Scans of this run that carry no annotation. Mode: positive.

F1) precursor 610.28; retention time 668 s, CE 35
195.17;12.89 / 365.22;8.33 / 366.21;11.64 / 369.29;8.70 / 397.23;57.62
398.20;100.00 / 437.24;11.62 / 448.25;58.79 / 449.23;84.62 / 578.28;31.18

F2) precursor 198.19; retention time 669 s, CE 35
69.32;39.92 / 81.31;41.82 / 83.24;93.02 / 93.23;60.11 / 95.29;47.53
97.14;97.46 / 107.20;54.44 / 121.24;54.59 / 180.14;66.46 / 181.14;100.00

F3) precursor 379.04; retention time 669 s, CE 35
309.98;33.69 / 310.98;100.00

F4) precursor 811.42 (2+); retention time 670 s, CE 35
666.20;11.30 / 680.22;41.72 / 681.04;11.23 / 722.71;10.54 / 736.89;100.00
788.44;12.54 / 793.64;8.72 / 1066.52;6.87 / 1165.50;10.82 / 1166.62;7.04

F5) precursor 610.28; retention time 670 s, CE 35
195.16;17.27 / 365.16;8.09 / 366.29;10.89 / 369.28;10.31 / 397.24;62.11
398.25;94.48 / 437.19;10.35 / 448.24;65.23 / 449.30;100.00 / 578.24;32.23

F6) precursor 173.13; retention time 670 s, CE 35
117.23;34.69 / 127.15;54.54 / 130.43;36.77 / 131.23;52.15 / 132.25;38.65
145.32;68.95 / 151.22;25.78 / 155.11;82.47 / 156.18;100.00 / 164.04;38.94

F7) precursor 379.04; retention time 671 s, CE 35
310.00;33.06 / 311.00;100.00

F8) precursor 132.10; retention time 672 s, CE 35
86.27;100.00

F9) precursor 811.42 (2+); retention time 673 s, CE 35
666.50;14.69 / 680.22;50.63 / 680.92;11.91 / 722.83;12.93 / 736.77;100.00
737.52;29.76 / 788.47;17.60 / 793.43;8.94 / 1066.43;7.42 / 1165.49;18.73

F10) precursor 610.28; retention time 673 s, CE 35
195.09;12.67 / 366.14;12.52 / 369.25;9.45 / 397.22;57.57 / 398.23;93.41
436.31;8.07 / 437.27;12.78 / 448.19;56.40 / 449.19;100.00 / 578.23;39.04

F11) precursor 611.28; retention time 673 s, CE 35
195.16;12.68 / 397.25;39.23 / 398.27;69.38 / 399.22;72.90 / 437.11;14.14
438.23;12.44 / 448.28;24.62 / 449.24;68.55 / 450.22;100.00 / 579.32;42.94

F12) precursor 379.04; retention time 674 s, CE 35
310.05;40.31 / 310.96;100.00

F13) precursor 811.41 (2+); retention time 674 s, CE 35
666.16;11.12 / 679.77;8.61 / 680.45;45.73 / 722.73;8.09 / 736.93;100.00
788.21;12.00 / 788.88;11.17 / 793.65;10.38 / 1066.46;7.37 / 1165.54;16.09

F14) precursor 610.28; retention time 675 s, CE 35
195.10;21.17 / 366.24;13.43 / 368.18;10.56 / 397.23;79.20 / 398.22;100.00
437.25;14.44 / 448.18;76.22 / 449.17;97.75 / 577.31;11.16 / 578.22;32.40

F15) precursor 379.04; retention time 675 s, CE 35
309.99;32.40 / 310.97;100.00

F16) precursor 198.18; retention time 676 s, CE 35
81.33;39.82 / 83.30;57.13 / 95.28;35.94 / 97.30;77.83 / 100.23;29.37
107.26;42.53 / 121.31;43.92 / 152.13;34.77 / 180.20;74.41 / 181.11;100.00

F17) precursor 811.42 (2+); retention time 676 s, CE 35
666.60;11.08 / 680.18;52.64 / 680.91;20.23 / 722.82;13.51 / 736.74;100.00
737.50;30.13 / 788.34;14.22 / 793.69;12.67 / 1165.52;21.01 / 1222.60;9.41

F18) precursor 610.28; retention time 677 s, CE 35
195.14;11.95 / 366.22;14.82 / 369.28;10.03 / 397.16;44.21 / 398.23;91.80
436.13;7.55 / 437.21;11.52 / 448.21;48.95 / 449.29;100.00 / 578.29;33.01

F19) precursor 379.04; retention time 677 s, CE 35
309.93;31.69 / 310.93;100.00

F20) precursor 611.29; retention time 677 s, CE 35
195.17;17.99 / 368.37;10.46 / 397.26;35.13 / 398.17;75.20 / 399.19;89.40
438.23;12.13 / 448.23;28.54 / 449.20;83.15 / 450.17;100.00 / 579.22;48.85

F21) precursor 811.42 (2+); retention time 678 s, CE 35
666.24;12.51 / 680.22;32.81 / 680.95;15.67 / 722.76;8.00 / 736.95;100.00
788.31;9.97 / 1066.49;6.02 / 1164.45;6.48 / 1165.47;14.65 / 1222.54;5.40

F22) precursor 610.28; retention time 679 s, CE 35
195.15;17.87 / 366.21;14.71 / 397.19;89.11 / 398.22;87.84 / 436.15;12.12
437.24;12.73 / 448.24;100.00 / 449.22;95.17 / 577.39;16.69 / 578.29;28.76

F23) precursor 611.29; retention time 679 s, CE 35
195.15;13.27 / 366.29;11.90 / 397.23;34.67 / 398.24;68.70 / 399.29;85.30
438.20;13.81 / 448.20;24.57 / 449.26;79.69 / 450.22;100.00 / 579.22;38.60

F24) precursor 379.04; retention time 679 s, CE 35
309.99;31.98 / 310.94;100.00

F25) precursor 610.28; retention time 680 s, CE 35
195.12;14.89 / 365.25;10.02 / 366.25;10.42 / 369.22;12.51 / 397.17;51.46
398.28;100.00 / 437.20;11.79 / 448.17;55.71 / 449.23;86.87 / 578.25;35.42

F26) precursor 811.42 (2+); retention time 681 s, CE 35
666.23;10.90 / 679.82;12.23 / 680.43;45.19 / 722.75;11.29 / 736.93;100.00
788.30;17.60 / 789.07;8.44 / 793.52;13.23 / 1164.62;8.43 / 1165.56;14.32

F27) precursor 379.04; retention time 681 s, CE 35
310.00;30.74 / 311.01;100.00

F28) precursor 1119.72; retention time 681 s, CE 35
1081.97;100.00

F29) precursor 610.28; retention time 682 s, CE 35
195.26;14.28 / 236.13;9.14 / 366.15;13.10 / 369.17;10.75 / 397.21;48.80
398.21;99.71 / 437.21;15.55 / 448.16;52.64 / 449.18;100.00 / 578.26;35.91

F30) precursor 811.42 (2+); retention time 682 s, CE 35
666.25;17.70 / 680.22;54.69 / 681.00;14.94 / 722.88;18.35 / 736.82;100.00
737.57;22.02 / 788.28;11.32 / 788.91;8.97 / 1164.54;7.23 / 1165.53;18.99

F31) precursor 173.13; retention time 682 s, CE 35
116.80;24.65 / 127.21;21.03 / 130.34;19.52 / 131.24;48.10 / 132.26;44.53
145.24;40.82 / 149.94;40.19 / 155.11;100.00 / 156.26;47.41 / 164.17;35.67

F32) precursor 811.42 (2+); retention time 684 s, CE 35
666.19;15.38 / 680.18;61.33 / 681.01;17.27 / 722.84;20.70 / 736.73;100.00
737.35;33.62 / 788.48;25.71 / 793.46;9.46 / 1165.45;18.43 / 1222.58;11.46

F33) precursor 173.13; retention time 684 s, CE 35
127.19;37.06 / 130.19;21.53 / 131.29;28.32 / 132.20;38.43 / 143.38;27.37
145.19;50.34 / 151.21;13.31 / 155.10;100.00 / 156.28;53.81 / 164.18;19.12

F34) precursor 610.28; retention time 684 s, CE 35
195.12;13.13 / 196.17;6.50 / 366.18;11.54 / 369.26;11.29 / 397.27;43.60
398.22;85.64 / 437.27;12.49 / 448.18;47.27 / 449.20;100.00 / 578.36;30.49

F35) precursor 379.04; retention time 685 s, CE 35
309.99;31.35 / 310.96;100.00

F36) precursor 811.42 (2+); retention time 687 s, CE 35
666.49;14.23 / 679.95;19.04 / 680.59;41.38 / 722.98;15.53 / 736.77;100.00
737.48;29.83 / 788.54;23.55 / 794.02;9.43 / 1164.47;8.39 / 1165.45;22.34

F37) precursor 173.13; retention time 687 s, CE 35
59.33;18.91 / 127.28;30.08 / 128.28;13.38 / 131.21;19.79 / 132.10;40.72
145.19;39.43 / 150.23;27.93 / 155.04;100.00 / 156.28;46.53 / 164.06;65.67

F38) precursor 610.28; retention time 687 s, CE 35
195.12;15.19 / 366.28;14.22 / 369.21;8.80 / 397.21;52.34 / 398.22;94.92
436.28;9.52 / 437.22;12.45 / 448.15;50.63 / 449.16;100.00 / 578.29;37.13

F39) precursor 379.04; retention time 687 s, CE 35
310.05;36.13 / 310.96;100.00

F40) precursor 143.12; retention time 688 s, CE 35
97.30;6.63 / 115.21;3.35 / 122.04;3.70 / 125.17;100.00

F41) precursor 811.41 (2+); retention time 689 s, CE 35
666.49;15.20 / 680.20;55.08 / 680.91;13.02 / 723.01;18.47 / 728.07;9.46
736.76;100.00 / 737.47;31.49 / 788.51;30.40 / 794.00;10.00 / 1165.43;17.30

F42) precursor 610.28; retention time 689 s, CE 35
195.24;13.83 / 366.32;12.41 / 369.21;8.52 / 397.27;44.46 / 398.25;100.00
436.14;7.95 / 437.17;10.70 / 448.21;39.97 / 449.24;96.04 / 578.32;36.30

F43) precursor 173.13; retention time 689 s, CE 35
117.36;17.47 / 127.11;30.08 / 130.60;18.12 / 131.31;13.88 / 132.17;28.25
145.16;46.12 / 152.57;12.88 / 155.14;100.00 / 156.21;43.29 / 164.06;38.82

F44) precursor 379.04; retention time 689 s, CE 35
310.03;42.36 / 310.96;100.00

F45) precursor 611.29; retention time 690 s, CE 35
367.26;12.94 / 397.16;40.84 / 398.19;62.16 / 399.27;93.02 / 438.17;14.22
448.31;25.54 / 449.23;64.11 / 450.16;100.00 / 578.69;14.03 / 579.35;32.50

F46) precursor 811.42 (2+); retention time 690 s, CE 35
666.17;12.50 / 680.39;51.37 / 722.72;7.96 / 723.45;7.93 / 736.88;100.00
788.35;10.91 / 793.63;8.19 / 1164.57;7.15 / 1165.54;14.39 / 1222.56;7.42

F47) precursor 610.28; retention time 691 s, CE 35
195.16;18.10 / 366.27;10.93 / 369.31;10.55 / 397.23;55.71 / 398.23;94.04
437.20;11.13 / 448.21;57.08 / 449.29;100.00 / 577.49;10.21 / 578.35;34.74

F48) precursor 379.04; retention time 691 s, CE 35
309.98;28.37 / 310.97;100.00

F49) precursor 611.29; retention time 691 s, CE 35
195.16;12.43 / 367.21;9.50 / 397.15;31.47 / 398.25;55.86 / 399.23;68.65
438.16;10.57 / 448.24;22.49 / 449.23;63.67 / 450.18;100.00 / 579.30;31.96

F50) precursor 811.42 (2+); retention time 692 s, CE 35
666.46;12.54 / 680.26;45.78 / 681.04;9.33 / 722.78;10.74 / 736.93;100.00
788.23;15.84 / 789.03;8.11 / 793.69;8.80 / 1164.61;9.47 / 1165.55;16.77

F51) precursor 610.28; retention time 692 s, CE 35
195.10;14.39 / 365.39;10.86 / 366.26;11.93 / 369.25;9.90 / 397.21;55.08
398.24;99.85 / 437.23;9.86 / 448.25;62.45 / 449.21;100.00 / 578.21;31.01

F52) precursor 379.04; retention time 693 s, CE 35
310.00;30.49 / 311.01;100.00

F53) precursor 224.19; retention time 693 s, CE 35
165.11;27.17 / 178.21;78.22 / 183.07;19.43 / 194.73;7.47 / 196.11;38.65
201.57;7.15 / 206.22;15.75 / 207.20;100.00 / 209.53;5.95 / 214.78;15.60

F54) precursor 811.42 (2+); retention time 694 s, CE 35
666.23;14.70 / 680.23;56.69 / 680.97;13.83 / 722.67;17.37 / 736.78;100.00
737.52;30.15 / 788.47;26.76 / 1066.42;8.80 / 1164.55;9.92 / 1165.53;18.25

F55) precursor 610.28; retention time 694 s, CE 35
195.12;16.69 / 366.30;13.09 / 369.20;10.79 / 397.24;65.33 / 398.24;100.00
436.24;10.33 / 437.20;10.57 / 448.18;60.21 / 449.30;99.56 / 578.20;34.42

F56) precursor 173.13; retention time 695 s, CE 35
59.41;19.36 / 117.01;29.30 / 127.28;29.17 / 130.26;28.69 / 131.14;38.06
132.23;28.96 / 145.19;36.13 / 155.15;100.00 / 156.28;38.60 / 164.08;19.97

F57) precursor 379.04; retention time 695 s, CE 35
310.00;32.15 / 310.98;100.00

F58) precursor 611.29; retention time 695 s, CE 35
195.17;12.57 / 366.14;10.63 / 367.22;11.52 / 397.20;36.04 / 398.24;68.16
399.24;81.20 / 448.17;18.42 / 449.20;71.88 / 450.18;100.00 / 579.20;43.41

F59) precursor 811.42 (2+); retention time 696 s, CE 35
666.14;13.11 / 679.87;17.32 / 680.56;47.58 / 722.93;17.24 / 736.35;9.60
736.97;100.00 / 788.37;20.13 / 793.50;9.52 / 1164.65;10.27 / 1165.54;18.44

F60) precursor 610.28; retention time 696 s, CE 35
195.15;12.55 / 236.23;9.27 / 366.20;12.98 / 369.29;9.17 / 397.24;44.70
398.25;100.00 / 437.22;9.01 / 448.20;46.56 / 449.28;97.12 / 578.23;31.74

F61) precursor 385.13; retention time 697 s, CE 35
134.18;44.07 / 136.21;73.78 / 232.17;6.53 / 250.17;100.00

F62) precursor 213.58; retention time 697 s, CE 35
70.29;53.96 / 88.18;4.28 / 114.12;12.63 / 116.15;100.00 / 169.14;5.52
170.16;7.42 / 183.37;3.90 / 195.26;25.63 / 196.29;9.14 / 204.36;6.43

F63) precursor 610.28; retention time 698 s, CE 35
195.17;13.85 / 366.21;16.56 / 369.27;8.35 / 397.24;41.55 / 398.19;92.68
436.25;9.39 / 437.17;12.71 / 448.16;37.87 / 449.17;100.00 / 578.29;39.01

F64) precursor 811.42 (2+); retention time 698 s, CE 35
666.25;14.77 / 680.20;49.19 / 680.90;9.68 / 722.81;13.96 / 736.70;100.00
737.44;25.46 / 788.51;15.37 / 1066.47;6.98 / 1164.49;10.35 / 1165.48;16.64

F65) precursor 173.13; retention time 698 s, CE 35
59.34;17.41 / 127.25;18.03 / 128.31;18.13 / 130.14;21.00 / 131.20;34.81
132.18;56.79 / 145.21;65.19 / 155.09;99.22 / 156.20;66.11 / 163.92;100.00

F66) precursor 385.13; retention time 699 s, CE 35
134.19;42.21 / 136.15;75.78 / 232.07;6.68 / 250.11;100.00 / 366.95;8.41

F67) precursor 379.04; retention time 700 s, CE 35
310.15;44.70 / 311.10;100.00

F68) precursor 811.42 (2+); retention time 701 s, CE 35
666.19;13.42 / 680.35;58.01 / 722.95;12.77 / 736.90;100.00 / 788.50;18.19
793.61;10.05 / 1066.41;6.86 / 1164.50;6.35 / 1165.47;16.64 / 1222.51;7.74

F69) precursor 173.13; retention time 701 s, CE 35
117.23;31.40 / 127.26;32.93 / 131.14;49.34 / 132.07;56.98 / 145.19;70.41
152.58;28.37 / 155.13;91.80 / 156.24;60.55 / 163.95;100.00 / 164.63;34.20

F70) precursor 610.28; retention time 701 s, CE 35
195.11;15.47 / 366.20;14.38 / 369.27;11.36 / 397.22;64.65 / 398.20;100.00
436.13;9.94 / 437.16;13.15 / 448.19;69.14 / 449.16;99.12 / 578.27;36.23

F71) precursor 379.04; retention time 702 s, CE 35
309.96;33.96 / 310.96;100.00

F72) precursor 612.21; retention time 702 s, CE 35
397.23;19.36 / 398.22;55.13 / 399.21;56.59 / 400.27;39.79 / 438.28;17.79
449.15;55.47 / 450.15;100.00 / 451.23;58.94 / 579.25;13.92 / 580.29;14.54

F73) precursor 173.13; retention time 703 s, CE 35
59.22;27.15 / 117.15;31.57 / 126.98;28.86 / 130.28;55.62 / 131.27;50.24
132.23;69.78 / 145.26;64.55 / 155.16;100.00 / 156.24;64.70 / 164.23;76.07

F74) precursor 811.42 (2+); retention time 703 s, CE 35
666.25;15.97 / 679.77;13.89 / 680.46;53.81 / 722.70;16.36 / 736.77;100.00
737.46;25.27 / 788.46;24.43 / 793.53;11.05 / 1164.49;8.56 / 1165.52;20.50

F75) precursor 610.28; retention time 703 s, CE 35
195.14;14.04 / 366.21;13.70 / 369.20;8.55 / 397.23;63.96 / 398.27;96.48
437.24;10.48 / 448.19;70.21 / 449.20;100.00 / 577.37;9.97 / 578.21;28.93

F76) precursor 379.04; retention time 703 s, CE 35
309.97;34.86 / 310.95;100.00

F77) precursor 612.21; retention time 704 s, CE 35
367.26;15.80 / 397.21;26.51 / 398.20;63.96 / 399.19;66.46 / 400.27;37.72
449.19;40.50 / 450.28;100.00 / 451.22;48.83 / 579.24;18.70 / 580.23;40.38

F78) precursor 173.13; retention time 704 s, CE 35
59.40;31.01 / 127.12;34.77 / 130.26;42.16 / 131.26;60.99 / 132.12;47.19
145.24;65.67 / 155.11;100.00 / 156.19;43.29 / 164.15;91.36 / 164.85;58.20

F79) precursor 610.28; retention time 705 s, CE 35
195.19;14.99 / 236.12;8.55 / 366.23;13.21 / 397.26;65.67 / 398.23;100.00
436.23;9.52 / 437.13;14.00 / 448.21;64.99 / 449.19;96.19 / 578.25;37.38

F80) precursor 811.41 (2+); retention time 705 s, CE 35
666.65;10.90 / 680.19;53.42 / 680.84;14.47 / 722.94;20.09 / 736.75;100.00
737.48;34.13 / 788.58;17.15 / 793.61;10.31 / 1066.50;9.56 / 1165.55;21.00

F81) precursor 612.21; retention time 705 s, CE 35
397.34;28.86 / 398.22;56.88 / 399.22;66.21 / 400.33;29.91 / 437.21;18.37
448.21;14.50 / 449.21;59.08 / 450.19;100.00 / 451.19;41.94 / 579.17;30.20

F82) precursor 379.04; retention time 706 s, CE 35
309.98;32.23 / 310.94;100.00

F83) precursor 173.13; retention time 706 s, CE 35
127.05;34.38 / 130.29;58.94 / 131.28;100.00 / 132.20;56.84 / 145.21;50.88
152.52;33.50 / 155.28;70.51 / 156.24;40.75 / 163.98;71.97 / 164.69;28.81

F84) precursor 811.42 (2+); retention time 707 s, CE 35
666.25;14.28 / 680.15;49.80 / 680.88;15.42 / 723.07;14.54 / 736.75;100.00
737.45;26.64 / 788.46;22.41 / 1164.55;9.78 / 1165.53;14.98 / 1222.54;10.09

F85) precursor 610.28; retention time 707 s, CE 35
195.12;15.84 / 366.24;12.82 / 397.15;53.71 / 398.18;100.00 / 436.19;9.88
437.21;12.47 / 448.18;54.69 / 449.18;97.17 / 577.67;10.21 / 578.31;26.22

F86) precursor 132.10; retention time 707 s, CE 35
86.24;100.00

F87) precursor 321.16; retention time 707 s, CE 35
130.17;3.85 / 132.19;35.79 / 172.09;5.28 / 190.13;100.00 / 201.03;3.28
261.12;4.32 / 275.08;5.87 / 303.03;7.18

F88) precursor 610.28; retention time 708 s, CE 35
195.12;12.18 / 366.32;11.88 / 369.11;7.42 / 397.21;34.13 / 398.21;100.00
437.13;12.83 / 448.21;37.57 / 449.20;93.16 / 577.66;7.43 / 578.30;25.49

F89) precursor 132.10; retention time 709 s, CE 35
86.26;100.00

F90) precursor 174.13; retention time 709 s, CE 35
114.26;29.05 / 128.12;26.32 / 132.01;23.03 / 146.17;8.31 / 150.88;5.70
151.95;15.30 / 153.28;100.00 / 156.05;35.25 / 161.89;16.77 / 164.77;83.69

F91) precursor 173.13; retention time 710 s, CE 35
59.24;39.79 / 117.11;26.88 / 127.25;21.22 / 130.25;42.94 / 131.25;78.47
132.20;84.62 / 145.23;80.57 / 155.27;100.00 / 156.24;82.86 / 164.37;97.12

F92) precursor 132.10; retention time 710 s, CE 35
86.29;100.00

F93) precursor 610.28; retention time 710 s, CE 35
195.13;15.20 / 366.18;13.26 / 397.17;60.30 / 398.20;90.04 / 436.24;9.58
437.13;12.73 / 448.14;68.46 / 449.23;100.00 / 577.36;10.18 / 578.23;34.77

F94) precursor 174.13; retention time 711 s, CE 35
114.27;34.20 / 128.19;50.98 / 132.19;40.70 / 146.11;12.01 / 151.75;22.72
153.08;100.00 / 156.04;48.17 / 157.24;14.69 / 164.68;99.17 / 165.77;15.70

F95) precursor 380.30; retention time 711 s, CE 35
249.03;17.03 / 311.94;100.00

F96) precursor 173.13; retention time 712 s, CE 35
59.38;43.73 / 117.21;37.89 / 127.24;50.68 / 131.33;61.18 / 132.19;60.60
145.30;72.27 / 152.47;48.17 / 155.09;100.00 / 156.15;32.30 / 164.00;88.96

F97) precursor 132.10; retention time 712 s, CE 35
86.27;100.00

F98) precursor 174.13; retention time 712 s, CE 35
114.29;43.21 / 115.25;29.13 / 128.28;71.88 / 132.32;33.54 / 145.51;25.93
152.29;20.45 / 153.22;65.72 / 156.07;100.00 / 164.61;55.42 / 165.23;22.80

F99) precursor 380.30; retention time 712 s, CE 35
249.01;19.79 / 311.94;100.00

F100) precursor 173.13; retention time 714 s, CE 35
117.31;36.04 / 130.32;30.83 / 131.26;62.35 / 132.19;45.07 / 143.19;79.44
145.14;74.37 / 150.07;36.01 / 155.08;100.00 / 156.10;89.75 / 164.04;47.66
